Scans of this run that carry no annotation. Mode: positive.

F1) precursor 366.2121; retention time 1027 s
{348.230, 1000}
{347.117, 280}
{205.955, 163}
{309.102, 145}
{211.192, 145}
{349.009, 131}
{245.138, 124}
{253.158, 122}
{229.973, 97}
{297.958, 90}
{221.138, 85}
{327.261, 85}
{324.269, 69}
{160.140, 68}
{336.815, 65}
{311.056, 65}
{222.999, 59}
{283.072, 51}
{309.909, 50}
{308.031, 41}
{215.137, 38}

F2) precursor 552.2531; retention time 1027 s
{326.118, 1000}
{534.310, 647}
{397.236, 520}
{334.137, 445}
{535.213, 396}
{481.155, 308}
{372.089, 298}
{467.179, 246}
{469.185, 227}
{410.160, 172}
{508.246, 159}
{439.148, 150}
{398.258, 137}
{327.111, 132}
{297.169, 120}
{344.140, 109}
{450.282, 108}
{324.998, 108}
{509.239, 104}
{362.147, 95}
{423.182, 95}
{440.188, 95}
{198.030, 91}
{482.206, 90}
{438.179, 84}
{451.165, 78}
{250.017, 77}
{470.210, 77}

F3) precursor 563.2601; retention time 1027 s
{544.323, 1000}
{545.286, 958}
{534.190, 924}
{535.186, 818}
{518.232, 281}
{546.272, 229}
{517.422, 201}
{526.210, 187}
{437.099, 182}
{450.119, 171}
{516.273, 146}
{446.247, 145}
{520.089, 138}
{452.202, 130}
{451.290, 124}
{448.234, 120}
{463.213, 119}
{519.174, 118}
{536.307, 114}
{503.190, 114}
{504.213, 112}
{434.194, 106}
{324.055, 101}
{431.288, 98}
{533.450, 93}
{341.100, 88}
{421.223, 87}
{223.114, 82}

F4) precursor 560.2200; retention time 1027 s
{542.164, 1000}
{543.293, 877}
{429.088, 340}
{532.117, 254}
{533.182, 219}
{525.294, 206}
{524.272, 198}
{430.111, 194}
{402.195, 180}
{397.128, 168}
{515.332, 164}
{514.230, 136}
{517.261, 130}
{447.033, 124}
{434.214, 119}
{267.122, 107}
{516.319, 105}
{498.610, 104}
{404.334, 97}
{431.952, 91}
{473.197, 86}
{414.171, 85}
{395.115, 78}
{503.206, 78}
{499.327, 76}
{288.157, 75}
{326.936, 74}
{528.340, 72}

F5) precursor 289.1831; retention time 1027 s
{261.159, 1000}
{260.109, 716}
{176.076, 659}
{204.124, 592}
{270.144, 481}
{205.132, 432}
{221.130, 344}
{271.118, 318}
{233.161, 267}
{148.031, 210}
{262.143, 205}
{210.071, 202}
{149.081, 183}
{156.075, 181}
{168.068, 159}
{197.145, 118}
{170.073, 103}
{244.113, 100}
{272.047, 100}
{154.123, 89}
{222.089, 88}
{177.021, 85}
{206.129, 78}
{234.141, 68}
{182.082, 66}
{247.101, 63}
{245.100, 62}
{246.097, 60}

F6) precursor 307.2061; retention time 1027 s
{251.148, 1000}
{148.117, 650}
{261.190, 348}
{176.144, 162}
{226.132, 107}
{120.046, 88}
{252.113, 86}
{260.183, 70}
{262.171, 68}
{149.109, 62}
{289.175, 43}

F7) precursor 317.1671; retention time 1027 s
{289.176, 1000}
{299.180, 244}
{290.131, 178}
{288.106, 96}
{270.120, 80}
{298.142, 75}
{271.162, 61}
{300.156, 60}
{272.135, 52}
{225.118, 35}
{204.202, 34}
{168.030, 33}
{232.085, 33}

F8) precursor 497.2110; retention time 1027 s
{422.161, 1000}
{449.168, 954}
{479.237, 353}
{374.139, 208}
{450.182, 168}
{394.130, 151}
{423.121, 149}
{478.222, 125}
{468.226, 93}
{469.094, 88}
{453.312, 77}
{452.176, 62}
{451.281, 56}
{480.248, 55}
{285.028, 55}
{395.144, 55}
{448.418, 48}
{381.148, 45}
{470.073, 44}
{353.175, 43}
{424.010, 43}
{384.064, 42}
{375.079, 37}
{442.283, 35}
{460.362, 32}

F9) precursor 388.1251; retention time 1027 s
{223.089, 1000}
{166.066, 834}
{120.064, 242}
{223.989, 44}
{313.186, 40}
{166.979, 40}

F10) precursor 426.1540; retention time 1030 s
{378.109, 1000}
{408.161, 443}
{380.162, 353}
{379.190, 271}
{309.099, 220}
{409.138, 126}
{327.133, 92}
{381.202, 91}
{310.035, 48}
{332.144, 45}
{261.136, 38}
{407.400, 38}

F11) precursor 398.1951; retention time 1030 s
{380.176, 1000}
{326.084, 604}
{381.303, 197}
{314.046, 139}
{307.970, 137}
{313.138, 128}
{266.044, 119}
{198.159, 107}
{312.218, 97}
{326.985, 92}
{296.069, 74}
{354.091, 70}
{285.099, 63}
{308.879, 59}
{242.987, 53}
{330.233, 52}
{300.862, 48}
{328.353, 46}
{256.989, 43}
{315.205, 42}
{350.933, 41}
{298.186, 40}
{353.123, 39}
{286.270, 39}
{255.134, 35}
{395.427, 34}
{369.089, 33}
{356.137, 31}

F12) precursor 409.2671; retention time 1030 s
{378.165, 1000}
{362.047, 460}
{291.027, 365}
{379.192, 300}
{391.281, 132}
{332.126, 88}
{390.076, 82}
{292.055, 80}
{380.122, 77}
{263.093, 75}
{350.026, 71}
{333.146, 61}
{323.185, 53}
{367.252, 47}
{263.868, 46}
{237.135, 39}
{364.101, 36}
{241.007, 31}

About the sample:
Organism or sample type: Trichophyton erinacei
Acquired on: Orbitrap Fusion
Sample: extract: HP-20 resin, acetone eluate; material: culture broth extract; strain: IMI 101051; medium: Sabouraud dextrose broth
Project: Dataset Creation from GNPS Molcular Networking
